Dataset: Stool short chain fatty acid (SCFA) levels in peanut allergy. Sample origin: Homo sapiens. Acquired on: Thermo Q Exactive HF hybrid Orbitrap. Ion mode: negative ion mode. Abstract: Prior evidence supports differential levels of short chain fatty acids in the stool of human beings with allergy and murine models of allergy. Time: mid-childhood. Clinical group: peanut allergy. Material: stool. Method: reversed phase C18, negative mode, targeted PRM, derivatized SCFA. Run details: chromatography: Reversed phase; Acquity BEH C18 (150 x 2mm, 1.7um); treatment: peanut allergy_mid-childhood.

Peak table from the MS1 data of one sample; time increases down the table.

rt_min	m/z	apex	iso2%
10.03	339.0283	1.9e4	-
10.03	278.9869	1.2e4	-
10.03	192.9450	1.1e4	-
10.03	187.9412	8.2e3	-
10.04	235.8611	1.9e4	-
10.04	346.9975	8.1e3	-
10.04	185.0271	6.6e3	-
10.04	265.0672	9.4e3	-
10.04	251.0926	7.7e3	-
10.04	349.0494	7.1e3	-
10.04	324.9729	7.0e3	-
10.04	260.0045	6.5e3	-
10.05	392.0047	1.1e4	-
10.05	350.8585	7.6e3	-
10.05	282.9537	6.8e3	-
10.05	437.0067	6.8e3	-
10.05	443.0959	2.1e4	-
10.05	394.9760	1.2e4	-
10.05	347.0131	1.0e4	-
10.05	230.9087	8.1e3	-
10.06	217.9278	2.6e4	-
10.06	215.9298	2.4e4	-
10.06	436.9869	7.2e3	-
10.06	189.9543	6.7e3	-
10.06	388.9858	1.1e4	-
10.06	219.0447	7.6e3	-
10.07	341.0950	1.1e4	-
10.07	248.5816	1.0e4	-
10.07	344.9955	9.5e3	-
10.07	392.9996	8.5e3	-
10.07	317.8304	7.4e3	-
10.08	330.0845	1.7e4	-
10.08	165.0427	1.3e4	-
10.08	425.0257	1.0e4	-
10.08	232.9851	8.3e3	-
10.08	159.9810	7.8e3	-
10.08	235.0033	6.7e3	-
10.08	342.8214	2.2e4	-
10.08	423.2868	1.4e4	-
10.08	356.9793	9.5e3	-
10.08	159.9382	7.2e3	-
10.09	338.8258	2.5e4	-
10.09	227.0419	1.3e4	-
10.09	190.8878	7.6e3	-
10.09	219.8451	7.4e3	-
10.09	220.9840	1.5e4	-
10.10	264.0562	9.0e3	-
10.10	340.2034	8.6e3	-
10.11	431.1322	1.3e4	-
10.11	330.8993	8.5e3	-
10.11	169.0862	7.8e3	-
10.11	193.9261	7.4e3	-
10.11	302.9914	1.0e4	-
10.11	265.8899	8.2e3	-
10.12	237.9246	8.6e3	-
10.12	375.0287	7.7e3	-
10.12	315.0639	7.5e3	-
10.12	285.1262	1.7e4	-
10.12	375.8780	7.8e3	-
10.12	230.9087	7.2e3	-
10.12	473.0051	6.9e3	-
10.13	229.1443	2.5e4	-
10.13	342.9834	1.2e4	-
10.13	326.0162	1.0e4	-
10.13	362.9410	7.7e3	-
10.13	251.0511	7.2e3	-
10.13	174.9256	7.5e3	-
10.13	312.9901	7.5e3	-
10.13	457.0319	7.2e3	-
10.13	208.0723	6.8e3	-
10.13	299.0120	6.2e3	-
10.14	235.8614	1.9e4	-
10.14	406.0202	9.0e3	-
10.14	289.0321	9.0e3	-
10.14	356.8308	8.9e3	-
10.14	335.0537	8.4e3	-
10.14	174.9141	8.4e3	-
10.14	155.8732	8.0e3	-
10.14	423.2868	1.3e4	-
10.14	289.0077	1.1e4	-
10.14	377.0443	8.4e3	-
10.14	213.1037	7.6e3	-
10.15	154.9952	6.8e3	-
10.15	235.9920	1.6e4	-
10.15	311.8335	1.0e4	-
10.15	459.0475	9.4e3	-
10.15	317.8304	7.8e3	-
10.15	281.0418	7.6e3	-
10.15	179.0118	7.4e3	-
10.16	243.1236	9.6e3	-
10.16	292.2035	8.3e3	-
10.16	436.9867	7.7e3	-
10.16	365.0442	1.0e4	-
10.16	329.0056	9.4e3	-
10.17	237.1130	1.0e4	-
10.17	333.0382	9.6e3	-
10.17	329.0431	9.1e3	-
10.17	180.9911	8.1e3	-
10.17	312.0007	1.7e4	-
10.17	163.9405	8.1e3	-
10.17	475.0223	7.7e3	-
10.18	443.8657	8.4e3	-
10.18	234.9341	6.6e3	-
10.18	155.8732	8.1e3	-
10.19	203.0132	8.9e3	-
10.19	350.8585	8.1e3	-
10.19	315.0638	7.9e3	-
10.19	375.8780	7.1e3	-
10.19	286.9923	1.0e4	-
10.19	165.0548	9.3e3	-
10.19	243.9468	6.5e3	-
10.19	317.0028	9.3e3	-
10.19	234.9116	7.5e3	-
10.19	362.9411	6.7e3	-
10.19	242.1760	6.7e3	-
10.20	235.8613	1.9e4	-
10.20	208.9838	1.3e4	-
10.20	409.0305	8.8e3	-
10.20	174.9141	8.2e3	-
10.20	236.9954	7.5e3	-
10.20	242.8745	6.9e3	-
10.20	205.0866	7.9e3	-
10.20	361.0134	7.0e3	-
10.21	207.0045	9.6e3	-
10.21	313.0320	8.1e3	-
10.21	434.9911	9.4e3	-
10.21	405.0005	8.4e3	-
10.21	436.9868	7.0e3	-
10.22	262.9953	1.5e4	-
10.22	291.0272	7.7e3	-
10.22	317.8304	7.0e3	-
10.22	362.9699	9.7e3	-
10.22	392.9995	8.2e3	-
10.22	161.0347	1.6e4	-
10.22	461.0433	8.3e3	-
10.22	329.0228	6.8e3	-
10.23	338.1916	2.3e4	-
10.23	417.0370	9.9e3	-
10.23	236.9988	1.0e4	-
10.23	345.0381	9.7e3	-
10.23	287.0163	9.5e3	-
10.23	196.9837	8.8e3	-
10.23	216.9369	8.1e3	-
10.23	375.2391	7.5e3	-
10.23	374.0141	7.0e3	-
10.24	152.9960	8.7e3	-
10.24	224.9789	7.9e3	-
10.24	259.8560	6.5e3	-
10.24	219.0446	8.6e3	-
10.24	232.9850	6.8e3	-
10.24	234.1578	6.7e3	-
10.25	479.0338	7.7e3	-
10.25	335.1726	1.2e4	-
10.26	168.9910	8.4e3	-
10.26	235.9921	1.4e4	-
10.26	377.0243	9.5e3	-
10.26	335.0536	8.7e3	-
10.27	318.0923	1.5e4	-
10.27	217.9625	1.1e4	-
10.27	262.8512	9.3e3	-
10.27	240.9285	1.3e4	-
10.27	172.8294	1.1e4	-
10.27	304.9144	1.1e4	-
10.27	199.0004	8.9e3	-
10.27	214.9934	7.5e3	-
10.28	235.8612	1.9e4	-
10.28	166.0501	1.7e4	-
10.28	185.0271	8.7e3	-
10.28	265.0669	8.5e3	-
10.28	174.9140	8.1e3	-
10.28	361.0134	8.9e3	-
10.28	293.0226	8.7e3	-
10.29	323.1150	1.5e4	-
10.29	459.0278	8.5e3	-
10.29	311.8335	8.3e3	-
10.29	162.9979	8.0e3	-
10.29	433.0317	7.9e3	-
10.29	239.0144	8.4e3	-
10.29	459.0113	7.8e3	-
10.29	309.0175	9.3e3	-
10.29	329.0431	8.3e3	-
10.29	187.0381	6.8e3	-
10.30	216.9925	1.1e4	-
10.30	471.0094	8.4e3	-
10.30	394.9760	7.6e3	-
10.30	202.9932	2.2e4	-
10.30	212.9973	1.3e4	-
10.30	269.0020	9.3e3	-
10.30	287.9056	7.4e3	-
10.31	223.9018	1.1e4	-
10.31	219.8450	9.3e3	-
10.31	187.9412	8.9e3	-
10.31	242.9893	8.3e3	-
10.31	235.0033	7.3e3	-
10.32	467.0341	8.9e3	-
10.32	196.9838	6.7e3	-
10.32	324.9889	9.8e3	-
10.32	152.9960	9.1e3	-
10.32	335.0536	8.3e3	-
10.32	216.9369	7.3e3	-
